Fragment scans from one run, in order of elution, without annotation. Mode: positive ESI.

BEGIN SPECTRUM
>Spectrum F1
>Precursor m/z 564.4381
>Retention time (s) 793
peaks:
83.047|3
119.078|3
174.089|11
201.113|3
202.121|14
216.141|4
217.154|3
225.113|4
253.111|3
309.006|3
310.306|6
386.336|3
438.347|3
545.540|4
548.410|42
549.410|10
561.319|8
561.483|6
562.403|4
562.441|16
562.710|4
564.441|100
END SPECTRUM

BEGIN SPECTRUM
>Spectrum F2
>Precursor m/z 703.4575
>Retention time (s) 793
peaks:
99.076|3
101.062|3
117.089|3
118.088|3
137.061|3
223.059|5
244.167|4
280.227|3
417.191|3
424.265|4
534.463|3
561.483|4
562.489|3
575.414|4
586.048|3
699.552|3
700.460|5
700.523|6
700.775|3
701.426|3
701.500|11
703.455|100
END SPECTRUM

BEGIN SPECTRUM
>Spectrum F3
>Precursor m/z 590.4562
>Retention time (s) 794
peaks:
174.090|2
188.114|3
202.127|9
217.148|2
322.139|3
352.198|2
478.329|2
511.281|6
512.297|3
530.402|3
546.392|5
562.436|3
571.777|2
574.422|18
575.433|13
576.436|8
587.305|2
587.457|4
587.492|4
587.548|5
588.451|4
590.456|100
END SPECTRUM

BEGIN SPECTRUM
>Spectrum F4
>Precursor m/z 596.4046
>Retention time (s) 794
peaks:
142.941|41
161.131|13
185.080|11
190.137|11
203.180|18
204.104|43
204.221|12
309.324|13
323.147|43
334.143|13
348.157|23
362.178|11
378.211|19
416.337|14
509.472|11
512.306|61
513.295|21
513.328|20
593.406|17
593.479|17
594.488|31
596.405|100
END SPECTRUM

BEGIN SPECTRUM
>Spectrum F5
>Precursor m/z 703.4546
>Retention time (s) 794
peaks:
101.079|5
149.132|4
184.075|7
216.919|4
229.200|3
280.165|4
301.163|6
313.161|4
313.275|4
338.133|5
351.173|4
434.263|5
442.175|5
503.427|4
504.873|4
520.675|6
625.403|4
689.434|5
700.508|7
700.553|11
701.544|16
703.457|100
END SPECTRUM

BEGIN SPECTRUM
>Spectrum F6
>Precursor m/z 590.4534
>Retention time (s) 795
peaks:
142.933|5
172.082|3
188.113|8
202.121|12
203.127|4
217.146|3
260.071|3
326.175|3
329.143|3
352.185|3
383.182|3
384.197|5
531.403|3
574.421|24
575.426|17
587.363|4
587.432|4
587.488|4
587.555|17
588.435|7
588.554|8
590.459|100
END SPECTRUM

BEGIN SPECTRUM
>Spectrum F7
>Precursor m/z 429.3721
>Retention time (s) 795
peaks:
137.097|15
139.152|9
149.099|12
151.068|12
163.116|17
165.090|44
166.090|10
177.085|27
190.101|8
191.100|14
201.125|17
203.109|12
205.122|19
236.107|12
293.857|16
367.303|9
387.362|8
427.199|9
427.243|19
427.317|15
427.662|9
429.374|100
END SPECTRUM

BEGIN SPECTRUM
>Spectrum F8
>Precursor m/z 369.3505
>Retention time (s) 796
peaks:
81.071|54
83.088|56
115.951|59
133.095|41
135.120|67
147.118|46
149.130|100
151.151|63
152.155|59
162.996|43
173.131|39
177.166|44
189.159|52
204.013|43
217.195|56
244.214|39
257.228|50
287.056|39
307.157|54
355.072|44
367.218|43
367.240|48
END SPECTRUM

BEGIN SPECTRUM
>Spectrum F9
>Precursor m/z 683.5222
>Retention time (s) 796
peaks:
142.937|6
243.185|5
403.267|5
486.292|5
492.341|4
506.568|4
565.420|5
572.735|5
573.628|4
623.479|5
645.592|4
663.226|5
663.557|5
668.491|4
680.498|7
680.565|6
680.995|12
681.426|8
681.462|14
681.523|11
681.577|5
683.528|100
END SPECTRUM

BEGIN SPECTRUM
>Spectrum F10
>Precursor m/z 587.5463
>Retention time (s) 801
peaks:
128.087|2
163.954|2
207.202|2
216.139|3
260.060|1
295.068|2
311.248|2
323.206|2
342.215|2
343.125|1
351.306|1
470.959|2
496.339|2
506.102|1
539.132|1
549.656|1
574.423|4
575.428|3
584.503|6
585.392|2
585.487|10
587.547|100
END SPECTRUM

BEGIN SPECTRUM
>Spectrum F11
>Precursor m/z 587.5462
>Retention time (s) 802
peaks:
80.945|1
88.109|2
202.118|1
260.069|2
267.096|2
293.108|3
293.211|2
307.859|2
308.129|3
403.381|2
462.297|2
484.341|1
511.265|1
546.396|2
558.389|1
574.428|4
576.449|2
584.490|2
585.443|4
585.488|10
585.529|8
587.548|100
END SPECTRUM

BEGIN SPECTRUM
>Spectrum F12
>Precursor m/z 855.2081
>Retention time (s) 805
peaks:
223.068|3
241.085|3
283.010|3
300.082|3
301.059|3
355.055|7
357.071|5
373.086|3
429.089|4
446.098|3
599.460|4
621.074|3
710.431|3
767.634|4
792.581|4
801.183|3
803.226|3
851.644|3
852.616|4
853.586|3
853.683|3
855.207|100
END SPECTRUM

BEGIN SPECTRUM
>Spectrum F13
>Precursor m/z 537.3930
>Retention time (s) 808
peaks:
171.118|3
203.179|4
254.179|5
262.259|6
279.123|3
284.712|4
300.029|4
318.791|4
381.175|3
419.385|4
429.393|4
450.307|3
467.337|4
468.991|3
489.824|7
501.025|4
519.501|3
520.499|3
534.393|4
535.346|3
535.460|11
537.390|100
END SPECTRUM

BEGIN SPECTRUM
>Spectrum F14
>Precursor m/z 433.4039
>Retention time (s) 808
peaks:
85.102|11
165.093|7
180.111|5
181.089|8
182.896|9
226.944|11
252.886|6
320.856|5
321.863|8
392.125|6
398.307|7
417.221|5
430.375|13
431.255|9
431.379|21
433.404|100
END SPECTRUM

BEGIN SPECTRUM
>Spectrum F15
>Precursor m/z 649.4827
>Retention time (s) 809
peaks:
81.030|4
124.090|4
125.001|4
164.920|8
204.111|8
211.099|4
279.235|5
338.185|4
385.397|6
390.923|8
454.970|5
468.363|7
612.343|4
629.437|6
629.751|5
632.516|7
635.474|5
646.456|7
646.514|14
647.439|10
647.517|9
649.479|100
END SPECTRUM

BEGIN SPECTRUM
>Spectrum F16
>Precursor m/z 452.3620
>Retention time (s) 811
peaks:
82.953|14
176.989|11
186.060|12
199.028|9
208.934|11
226.952|8
277.031|12
358.280|9
366.224|9
412.997|10
413.358|8
437.379|12
438.286|15
447.169|7
449.358|9
450.399|6
452.358|100
END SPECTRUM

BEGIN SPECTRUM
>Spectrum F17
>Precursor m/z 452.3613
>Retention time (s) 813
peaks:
169.052|8
187.991|8
188.034|6
216.971|8
225.021|7
255.079|7
269.152|8
308.675|9
335.893|9
361.321|7
391.227|6
411.369|10
418.323|8
425.057|7
439.223|8
450.401|8
452.364|100
END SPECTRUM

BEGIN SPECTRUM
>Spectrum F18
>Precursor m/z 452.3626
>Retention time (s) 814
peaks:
186.130|6
187.031|7
204.049|10
235.173|5
244.125|7
302.814|10
404.485|6
409.117|5
447.045|8
452.362|100
END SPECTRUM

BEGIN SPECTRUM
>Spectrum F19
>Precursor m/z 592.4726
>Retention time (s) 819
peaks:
105.035|3
175.138|3
202.123|7
215.104|4
294.118|3
310.317|3
348.250|7
378.206|4
383.151|3
385.193|5
518.132|3
548.409|4
564.452|4
576.442|33
576.873|3
577.447|14
589.454|5
589.512|6
589.557|4
589.655|3
590.474|100
592.473|97
END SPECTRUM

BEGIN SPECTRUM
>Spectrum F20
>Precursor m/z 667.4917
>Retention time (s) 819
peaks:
97.103|9
101.067|6
102.127|7
123.115|7
135.129|10
158.095|8
201.087|7
239.134|7
287.148|7
343.185|11
347.264|14
386.245|10
387.251|15
612.449|10
649.484|18
650.478|15
664.407|10
664.496|18
665.442|7
665.488|24
665.528|17
667.488|100
END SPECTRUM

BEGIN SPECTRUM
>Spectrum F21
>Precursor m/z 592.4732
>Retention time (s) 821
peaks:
75.936|3
142.938|5
174.969|4
177.056|3
188.106|4
202.122|7
203.128|3
511.282|4
548.410|5
549.417|5
575.599|3
576.444|14
577.433|7
578.454|5
588.045|3
589.303|3
589.390|5
589.454|7
589.542|4
590.397|7
590.477|100
592.472|81
END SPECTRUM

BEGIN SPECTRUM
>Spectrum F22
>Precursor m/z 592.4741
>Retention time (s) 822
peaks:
142.937|5
151.116|3
164.918|5
201.108|4
214.024|3
361.152|3
385.196|6
393.235|5
481.354|3
509.478|3
511.285|6
548.404|8
574.461|4
576.442|29
577.440|4
589.391|5
589.458|3
589.496|6
589.557|11
590.375|7
590.474|90
592.472|100
END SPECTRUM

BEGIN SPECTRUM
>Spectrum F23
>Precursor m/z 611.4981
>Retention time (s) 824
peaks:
164.919|11
189.059|8
263.160|9
267.117|6
339.179|7
353.794|6
370.228|8
466.384|5
490.776|6
502.754|5
514.383|6
550.362|8
569.414|5
589.007|5
608.137|7
608.415|64
608.654|10
609.059|8
609.428|23
609.490|36
609.662|13
611.500|100
END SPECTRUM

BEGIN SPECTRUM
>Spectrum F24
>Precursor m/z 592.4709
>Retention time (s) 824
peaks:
90.975|5
174.092|6
188.101|6
202.126|9
252.106|5
346.193|4
473.151|4
498.214|4
511.264|6
532.400|5
548.422|8
562.417|6
564.433|4
576.440|28
577.438|7
577.667|4
589.385|6
589.456|13
589.510|5
589.559|8
590.466|91
592.470|100
END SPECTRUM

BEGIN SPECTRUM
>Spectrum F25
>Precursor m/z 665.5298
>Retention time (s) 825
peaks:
81.072|4
90.979|4
167.068|5
218.153|5
239.116|4
240.135|5
248.162|5
282.277|4
387.244|5
415.274|4
499.331|5
595.191|4
611.358|4
626.418|4
647.272|4
661.563|4
662.512|18
663.287|6
663.424|13
663.461|7
663.532|10
665.534|100
END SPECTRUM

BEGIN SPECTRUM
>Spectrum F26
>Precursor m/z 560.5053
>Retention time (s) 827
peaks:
118.063|2
123.115|2
158.958|2
239.101|2
264.203|2
278.221|3
282.253|2
303.228|2
350.209|2
351.993|2
387.285|2
430.397|2
500.125|2
500.456|2
528.512|2
538.835|2
542.414|2
542.490|3
556.039|3
557.466|15
558.468|4
560.498|100
END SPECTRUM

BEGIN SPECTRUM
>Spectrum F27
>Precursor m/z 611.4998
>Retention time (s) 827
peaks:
185.887|5
197.131|4
223.137|6
282.312|17
301.686|5
370.234|6
448.374|5
462.340|4
471.384|7
498.295|4
511.413|4
535.233|3
608.269|4
608.430|10
608.672|6
608.753|4
609.241|4
609.421|4
609.483|19
609.658|8
609.700|10
611.501|100
END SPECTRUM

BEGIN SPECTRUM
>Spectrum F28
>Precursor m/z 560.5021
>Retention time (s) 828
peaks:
137.089|4
167.149|5
175.036|3
226.953|3
228.077|2
263.233|2
281.261|3
282.275|2
289.054|2
298.317|5
309.095|2
330.853|2
371.401|3
417.362|3
521.794|5
539.938|4
544.472|3
545.494|3
557.460|22
558.455|10
558.951|2
560.498|100
END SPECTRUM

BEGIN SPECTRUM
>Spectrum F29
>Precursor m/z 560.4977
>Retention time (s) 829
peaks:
90.978|5
140.098|3
183.134|2
210.175|3
247.087|3
258.960|3
263.246|4
303.224|3
338.247|3
391.232|4
396.230|4
423.242|3
425.241|3
460.664|3
496.316|3
513.456|3
522.975|3
557.398|3
557.453|21
558.459|19
558.823|3
560.504|100
END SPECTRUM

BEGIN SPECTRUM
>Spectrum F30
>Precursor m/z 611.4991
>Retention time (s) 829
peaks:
109.103|4
182.129|3
227.881|3
234.182|4
244.171|5
253.193|3
270.135|4
283.323|6
287.018|3
321.137|3
330.267|5
472.392|4
607.926|5
608.437|9
608.673|11
609.057|7
609.162|5
609.345|6
609.412|5
609.489|13
609.678|6
611.500|100
END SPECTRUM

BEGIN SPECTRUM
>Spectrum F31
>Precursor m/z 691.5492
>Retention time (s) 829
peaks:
101.068|6
167.108|5
172.982|3
210.123|5
218.128|3
284.901|3
307.697|5
313.287|3
353.264|3
375.289|3
415.278|10
560.498|4
561.513|3
575.998|4
576.599|3
687.299|3
687.540|3
687.598|4
688.542|7
688.633|4
689.520|7
691.545|100
END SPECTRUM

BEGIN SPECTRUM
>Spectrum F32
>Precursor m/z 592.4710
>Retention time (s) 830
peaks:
88.108|3
96.009|4
146.065|5
164.929|5
175.080|3
201.114|4
202.125|11
265.123|4
422.889|6
511.280|8
548.424|6
563.445|6
576.346|5
576.441|37
577.439|23
578.442|6
589.388|5
589.450|9
589.483|7
589.558|5
590.471|33
592.468|100
END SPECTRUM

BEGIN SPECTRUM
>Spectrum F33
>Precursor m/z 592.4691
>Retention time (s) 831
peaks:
142.937|6
164.917|3
188.104|3
202.123|6
217.142|3
308.121|2
320.172|3
459.448|2
511.278|3
520.332|2
548.404|8
549.399|3
575.499|2
576.438|42
577.440|26
578.431|4
589.291|3
589.392|3
589.453|3
589.552|6
590.472|24
592.471|100
END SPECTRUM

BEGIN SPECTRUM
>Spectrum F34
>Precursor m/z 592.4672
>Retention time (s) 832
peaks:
174.090|3
188.106|5
202.123|15
214.058|2
216.136|2
217.143|4
268.096|3
280.125|2
308.128|2
310.142|2
475.405|2
548.406|7
549.409|6
576.218|2
576.360|4
576.445|40
577.441|25
578.442|8
589.390|2
589.437|4
590.475|20
592.470|100
END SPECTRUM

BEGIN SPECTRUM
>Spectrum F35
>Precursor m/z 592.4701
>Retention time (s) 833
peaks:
174.092|1
188.105|2
202.121|6
203.130|2
216.928|1
217.145|2
233.112|1
278.113|2
532.418|2
533.413|1
548.407|6
564.437|2
576.384|3
576.437|36
577.380|2
577.443|17
578.445|3
589.468|2
589.513|4
589.555|3
590.472|16
592.471|100
END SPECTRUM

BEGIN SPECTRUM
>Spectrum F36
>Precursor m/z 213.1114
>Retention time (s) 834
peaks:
121.117|15
130.086|11
167.967|6
170.187|10
213.112|100
END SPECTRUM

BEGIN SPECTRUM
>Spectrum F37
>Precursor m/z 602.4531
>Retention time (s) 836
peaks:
213.962|5
228.960|7
265.139|8
293.141|13
307.117|7
308.124|8
321.137|22
322.144|14
325.222|5
334.146|11
347.256|7
376.202|7
474.301|8
516.332|9
531.366|5
544.403|7
599.470|10
599.514|10
599.585|5
600.503|7
600.560|6
602.456|100
END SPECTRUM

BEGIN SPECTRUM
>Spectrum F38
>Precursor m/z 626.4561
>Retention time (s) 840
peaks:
128.020|6
139.106|6
149.092|7
163.111|7
202.130|6
207.103|7
226.947|9
276.091|10
322.138|7
345.241|13
355.070|7
355.292|10
366.209|6
372.099|7
390.212|6
495.375|13
544.376|10
560.485|6
610.430|19
624.433|9
624.484|6
626.455|100
END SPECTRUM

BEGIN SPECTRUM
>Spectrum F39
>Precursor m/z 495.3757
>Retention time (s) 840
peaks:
158.958|10
162.987|8
188.972|9
226.954|12
326.875|14
425.054|7
435.166|9
447.965|6
459.004|7
475.396|9
485.918|8
489.791|12
492.529|11
493.254|8
493.298|5
495.378|100
END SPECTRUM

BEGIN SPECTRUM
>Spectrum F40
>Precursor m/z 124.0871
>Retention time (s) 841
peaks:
123.093|17
123.965|11
124.042|2
124.087|100
END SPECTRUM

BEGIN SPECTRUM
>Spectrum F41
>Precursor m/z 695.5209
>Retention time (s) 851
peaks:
164.005|5
177.127|6
263.204|5
298.212|5
362.922|5
375.283|8
397.258|6
415.282|14
428.365|5
462.786|6
471.811|7
488.781|6
535.359|5
629.509|5
655.451|5
674.510|7
677.499|11
692.256|7
692.539|16
693.468|9
693.571|10
695.516|100
END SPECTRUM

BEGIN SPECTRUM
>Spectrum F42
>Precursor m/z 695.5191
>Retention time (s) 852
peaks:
158.945|7
175.110|7
227.956|8
358.828|7
377.299|9
384.928|8
397.269|14
415.283|26
417.175|8
431.291|7
439.322|10
460.394|7
487.202|8
488.770|7
677.524|8
678.437|8
678.529|16
692.251|12
692.597|10
693.431|8
693.561|9
695.523|100
END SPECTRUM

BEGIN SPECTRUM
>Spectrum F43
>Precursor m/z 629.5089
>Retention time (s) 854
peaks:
151.077|6
158.964|20
202.112|4
226.951|15
305.104|6
329.252|4
347.255|9
348.154|5
349.272|4
351.176|4
372.091|4
415.353|4
460.990|5
463.862|5
517.188|5
560.499|5
561.488|6
563.527|6
593.492|4
626.384|6
627.466|10
629.511|100
END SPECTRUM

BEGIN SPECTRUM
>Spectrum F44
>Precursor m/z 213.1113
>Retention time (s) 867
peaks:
130.086|15
170.186|10
172.073|12
198.096|9
213.109|100
END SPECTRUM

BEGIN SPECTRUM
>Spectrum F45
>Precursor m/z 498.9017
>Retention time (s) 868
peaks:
90.976|21
158.964|12
167.007|6
181.083|12
191.101|11
226.953|100
227.946|11
277.176|5
286.083|9
286.818|7
296.019|11
320.869|7
362.917|17
377.269|7
384.846|9
398.846|9
415.135|7
430.914|22
484.297|8
493.992|5
497.279|8
END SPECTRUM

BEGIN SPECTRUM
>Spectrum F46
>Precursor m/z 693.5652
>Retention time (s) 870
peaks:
118.080|3
162.052|2
216.922|2
226.948|4
327.220|3
328.989|3
362.937|3
463.312|2
477.039|2
551.902|2
623.098|3
624.542|3
624.836|2
639.611|3
658.917|2
690.148|2
690.625|3
690.790|5
691.313|3
691.471|2
691.587|5
693.566|100
END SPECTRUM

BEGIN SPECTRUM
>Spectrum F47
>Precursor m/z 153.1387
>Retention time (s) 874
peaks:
152.121|17
153.085|5
153.107|19
153.138|100
END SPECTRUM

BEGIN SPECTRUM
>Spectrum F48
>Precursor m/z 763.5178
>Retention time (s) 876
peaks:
101.070|100
102.075|8
102.126|4
158.964|5
226.952|13
302.946|2
397.075|3
430.910|4
488.866|5
556.872|4
624.840|3
626.848|2
673.371|2
693.585|5
701.747|3
738.339|3
744.871|3
747.587|2
750.969|3
753.927|3
759.903|2
760.489|3
END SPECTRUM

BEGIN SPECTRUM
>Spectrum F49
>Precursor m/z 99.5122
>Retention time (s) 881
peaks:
78.998|6
79.026|3
83.996|2
88.004|33
89.002|3
93.002|2
96.006|4
97.010|100
98.005|17
END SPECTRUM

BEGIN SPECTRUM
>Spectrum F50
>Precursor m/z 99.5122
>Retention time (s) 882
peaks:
77.999|4
78.999|3
79.996|4
83.996|3
87.003|8
88.004|55
92.946|7
93.001|3
96.009|3
96.129|2
97.010|100
98.007|17
END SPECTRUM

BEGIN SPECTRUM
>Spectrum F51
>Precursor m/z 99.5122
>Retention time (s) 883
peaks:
77.999|2
79.000|4
87.005|58
88.003|27
96.009|46
97.010|100
98.008|16
END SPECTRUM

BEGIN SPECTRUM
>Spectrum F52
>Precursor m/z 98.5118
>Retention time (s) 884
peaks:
77.999|12
82.997|3
86.005|6
86.026|2
87.004|95
88.004|7
90.943|3
92.058|3
95.011|7
96.009|100
97.010|16
END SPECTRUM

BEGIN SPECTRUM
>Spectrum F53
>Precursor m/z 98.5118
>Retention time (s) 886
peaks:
77.998|9
79.004|2
86.007|7
87.004|100
90.948|6
95.011|7
96.009|88
97.010|10
END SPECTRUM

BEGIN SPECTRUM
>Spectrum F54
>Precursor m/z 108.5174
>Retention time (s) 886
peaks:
77.001|4
77.998|5
82.996|2
86.007|20
87.004|100
90.948|3
95.011|11
96.009|82
98.015|4
105.016|11
END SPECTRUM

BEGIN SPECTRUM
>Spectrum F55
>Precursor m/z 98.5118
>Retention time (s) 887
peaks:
77.999|7
86.007|13
87.004|100
90.009|2
90.948|4
95.011|12
96.010|82
97.009|7
END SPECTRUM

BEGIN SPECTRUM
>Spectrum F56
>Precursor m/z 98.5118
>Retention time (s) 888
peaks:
77.999|11
86.007|7
87.004|100
88.004|3
90.948|6
95.012|11
95.958|3
96.009|86
END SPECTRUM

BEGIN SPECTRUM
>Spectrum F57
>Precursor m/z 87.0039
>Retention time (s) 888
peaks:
85.994|51
86.005|100
86.502|34
87.002|23
END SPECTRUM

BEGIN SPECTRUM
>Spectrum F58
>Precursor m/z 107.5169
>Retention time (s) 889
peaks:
77.020|10
84.015|24
85.970|16
86.006|100
88.953|18
95.011|42
97.953|12
99.015|30
END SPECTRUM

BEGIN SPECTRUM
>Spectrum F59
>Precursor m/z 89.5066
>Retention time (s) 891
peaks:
77.999|10
86.007|16
87.004|100
END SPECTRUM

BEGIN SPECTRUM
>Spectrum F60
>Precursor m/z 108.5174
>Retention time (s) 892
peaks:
77.000|3
77.997|6
85.979|2
86.007|15
87.004|100
88.952|2
90.945|3
95.011|24
96.010|59
97.018|3
98.014|8
99.012|3
99.947|8
105.014|4
END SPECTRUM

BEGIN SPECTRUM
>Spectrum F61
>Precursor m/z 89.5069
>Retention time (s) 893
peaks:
77.998|7
86.006|13
87.004|100
END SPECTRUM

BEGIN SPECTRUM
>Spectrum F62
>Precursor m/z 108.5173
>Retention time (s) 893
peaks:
77.001|5
77.998|13
81.988|2
86.006|26
86.116|2
87.004|100
87.052|4
87.065|3
95.011|13
96.009|71
96.060|2
97.957|3
98.012|4
99.017|5
99.949|4
104.037|2
105.014|15
END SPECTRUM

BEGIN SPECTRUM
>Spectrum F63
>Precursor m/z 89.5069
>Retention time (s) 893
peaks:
77.998|6
86.006|8
87.004|100
END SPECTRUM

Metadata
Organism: Mus musculus
Instrument: maXis
Antibiotics: none
Method: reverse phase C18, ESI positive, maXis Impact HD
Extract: ethanol-water (9:1)
Health: TGFbRflox/flox
Material: feces
Strain: FVB
Time: 2-3 months
Treatment: normal chow diet
Project: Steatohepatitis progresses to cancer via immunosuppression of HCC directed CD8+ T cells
